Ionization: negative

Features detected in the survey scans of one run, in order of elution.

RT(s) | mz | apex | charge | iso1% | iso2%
261 | 100.931 | 9.1e0 | - | - | -
261 | 173.867 | 8.1e0 | - | - | -
262 | 146.937 | 1.6e1 | - | - | -
262 | 761.246 | 1.1e1 | - | - | -
262 | 812.210 | 6.1e0 | - | - | -
262 | 591.170 | 2.7e1 | - | - | -
262 | 585.210 | 7.1e0 | - | - | -
262 | 725.213 | 5.1e0 | - | - | -
264 | 697.196 | 1.9e1 | - | - | -
264 | 145.935 | 1.1e1 | - | - | -
264 | 565.079 | 5.1e0 | - | - | -
265 | 105.932 | 5.5e0 | - | - | -
265 | 385.118 | 9.1e0 | - | - | -
266 | 581.194 | 3.0e1 | - | - | -
266 | 206.972 | 1.5e1 | - | - | -
267 | 564.149 | 1.2e1 | - | - | -
270 | 581.976 | 7.1e0 | - | - | -
270 | 1034.374 | 5.1e0 | - | - | -
270 | 132.871 | 3.0e0 | - | - | -
271 | 195.975 | 1.2e1 | - | - | -
271 | 778.244 | 1.0e1 | - | - | -
271 | 565.150 | 8.1e0 | - | - | -
271 | 1025.281 | 2.9e1 | - | - | -
271 | 332.009 | 2.0e1 | - | - | -
271 | 115.920 | 1.7e1 | - | - | -
271 | 183.015 | 1.2e1 | - | - | -
271 | 283.990 | 1.0e1 | - | - | -
271 | 724.926 | 9.1e0 | - | - | -
272 | 544.062 | 1.5e1 | - | - | -
272 | 511.049 | 1.3e1 | - | - | -
272 | 615.198 | 9.4e0 | - | - | -
272 | 571.217 | 1.4e1 | - | - | -
273 | 102.948 | 2.4e1 | - | - | -
273 | 647.027 | 2.4e1 | - | - | -
273 | 486.116 | 2.4e1 | - | - | -
273 | 118.933 | 4.1e0 | - | - | -
274 | 581.182 | 2.1e1 | 1 | 48 | -
274 | 591.160 | 9.1e0 | - | - | -
274 | 686.255 | 1.5e1 | - | - | -
274 | 183.012 | 1.4e1 | - | - | -
274 | 205.122 | 5.1e0 | - | - | -
275 | 103.922 | 1.5e1 | - | - | -
276 | 615.211 | 7.1e0 | - | - | -
277 | 723.214 | 2.0e1 | - | - | -
277 | 117.927 | 9.9e0 | - | - | -
277 | 726.081 | 9.1e0 | - | - | -
277 | 1017.391 | 1.7e1 | - | - | -
277 | 780.002 | 7.9e0 | - | - | -
277 | 839.249 | 4.1e0 | - | - | -
278 | 721.309 | 7.9e0 | - | - | -
278 | 146.939 | 1.4e1 | - | - | -
278 | 640.151 | 1.2e1 | - | - | -
279 | 634.288 | 1.3e1 | - | - | -
279 | 178.840 | 4.1e0 | - | - | -
280 | 571.116 | 5.5e0 | - | - | -
281 | 100.935 | 1.3e1 | - | - | -
281 | 153.089 | 9.1e0 | - | - | -
281 | 482.080 | 4.1e0 | - | - | -
281 | 173.866 | 1.1e1 | - | - | -
282 | 924.269 | 8.0e0 | - | - | -
282 | 128.929 | 5.1e0 | - | - | -
283 | 777.258 | 7.1e0 | - | - | -
283 | 480.070 | 1.2e1 | - | - | -
284 | 859.311 | 1.1e1 | - | - | -
285 | 134.987 | 1.3e1 | - | - | -
285 | 688.252 | 5.1e0 | - | - | -
285 | 613.126 | 5.1e0 | - | - | -
285 | 887.291 | 1.3e1 | - | - | -
285 | 759.249 | 5.1e0 | - | - | -
285 | 293.067 | 5.1e0 | - | - | -
286 | 397.151 | 2.8e1 | - | - | -
286 | 162.894 | 7.1e0 | - | - | -
286 | 904.332 | 4.1e0 | - | - | -
286 | 585.195 | 2.8e1 | - | - | -
287 | 183.016 | 1.3e1 | - | - | -
287 | 914.301 | 8.1e0 | - | - | -
287 | 160.895 | 6.1e0 | - | - | -
287 | 101.939 | 6.1e0 | - | - | -
287 | 263.863 | 5.1e0 | - | - | -
288 | 115.920 | 1.6e1 | - | - | -
288 | 1015.364 | 9.1e0 | - | - | -
288 | 433.208 | 7.8e0 | - | - | -
288 | 102.950 | 2.2e1 | - | - | -
288 | 562.046 | 1.7e1 | - | - | -
288 | 925.289 | 5.1e0 | - | - | -
288 | 346.134 | 5.1e0 | - | - | -
288 | 987.275 | 4.1e0 | - | - | -
289 | 152.899 | 3.3e0 | - | - | -
289 | 860.312 | 3.0e0 | - | - | -
289 | 262.865 | 8.1e0 | - | - | -
289 | 118.994 | 7.1e0 | - | - | -
289 | 923.322 | 3.0e0 | - | - | -
290 | 206.976 | 1.2e1 | - | - | -
291 | 613.128 | 1.8e1 | - | - | -
291 | 853.279 | 8.1e0 | - | - | -
291 | 729.219 | 6.1e0 | - | - | -
292 | 913.338 | 2.6e1 | - | - | -
292 | 193.050 | 2.3e1 | - | - | -
292 | 103.919 | 1.6e1 | - | - | -
293 | 505.131 | 2.7e1 | - | - | -
